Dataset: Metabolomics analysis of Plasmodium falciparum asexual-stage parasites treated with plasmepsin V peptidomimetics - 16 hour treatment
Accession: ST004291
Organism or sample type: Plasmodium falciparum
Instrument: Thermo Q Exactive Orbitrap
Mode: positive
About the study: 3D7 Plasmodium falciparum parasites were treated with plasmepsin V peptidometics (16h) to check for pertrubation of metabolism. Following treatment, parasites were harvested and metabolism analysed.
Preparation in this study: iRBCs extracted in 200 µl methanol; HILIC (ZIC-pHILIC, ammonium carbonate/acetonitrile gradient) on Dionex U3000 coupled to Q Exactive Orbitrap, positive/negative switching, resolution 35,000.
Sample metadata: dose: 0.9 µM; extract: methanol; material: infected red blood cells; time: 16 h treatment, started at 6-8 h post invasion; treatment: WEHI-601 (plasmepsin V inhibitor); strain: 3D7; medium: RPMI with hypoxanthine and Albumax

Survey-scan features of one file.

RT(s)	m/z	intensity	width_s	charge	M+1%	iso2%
1049	300.867	4.7e4	18	-	-	-
1050	262.911	9.6e4	16	-	-	-
1051	94.929	1.3e5	19	-	-	-
1051	224.956	1.1e5	19	-	-	-
1051	227.199	5.2e4	16	-	-	-
1051	130.159	4.6e4	17	-	-	-
1051	212.116	4.1e4	15	-	-	-
1051	212.078	3.7e4	12	-	-	-
1052	319.160	7.6e4	16	-	-	-
1052	243.074	6.5e4	15	-	-	-
1052	196.133	3.8e4	8	-	-	-
1053	204.027	4.8e4	14	-	-	-
1054	244.201	4.6e4	40	-	-	-
1054	462.349	4.5e4	13	-	-	-
1055	205.118	8.2e4	15	-	-	-
1055	398.324	5.0e4	15	-	-	-
1058	453.409	5.9e4	11	-	-	-
1058	234.833	4.3e4	19	-	-	-
1058	208.982	4.0e4	15	-	-	-
1058	263.087	3.8e4	22	-	-	-
1060	160.901	1.3e5	73	-	-	-
1060	340.327	5.8e4	5	2	65	-
1060	340.178	5.8e4	7	-	-	-
1062	545.957	6.8e4	75	-	-	-
1063	175.119	6.1e4	40	-	-	-
1064	177.091	4.1e4	27	-	-	-
1065	340.191	9.6e4	5	2	41	-
1065	340.338	9.3e4	5	-	-	-
1065	227.138	6.1e4	5	-	-	-
1065	227.218	5.7e4	5	-	-	-
1065	340.293	5.4e4	12	-	-	-
1065	453.238	5.4e4	6	-	-	-
1065	212.061	5.2e4	5	-	-	-
1065	212.134	5.1e4	5	-	-	-
1067	196.878	1.0e5	40	-	-	-
1067	249.071	9.7e4	14	-	-	-
1067	294.855	6.3e4	31	-	-	-
1070	287.027	9.6e4	12	-	-	-
1070	302.564	7.4e4	5	-	-	-
1070	212.128	4.8e4	8	-	-	-
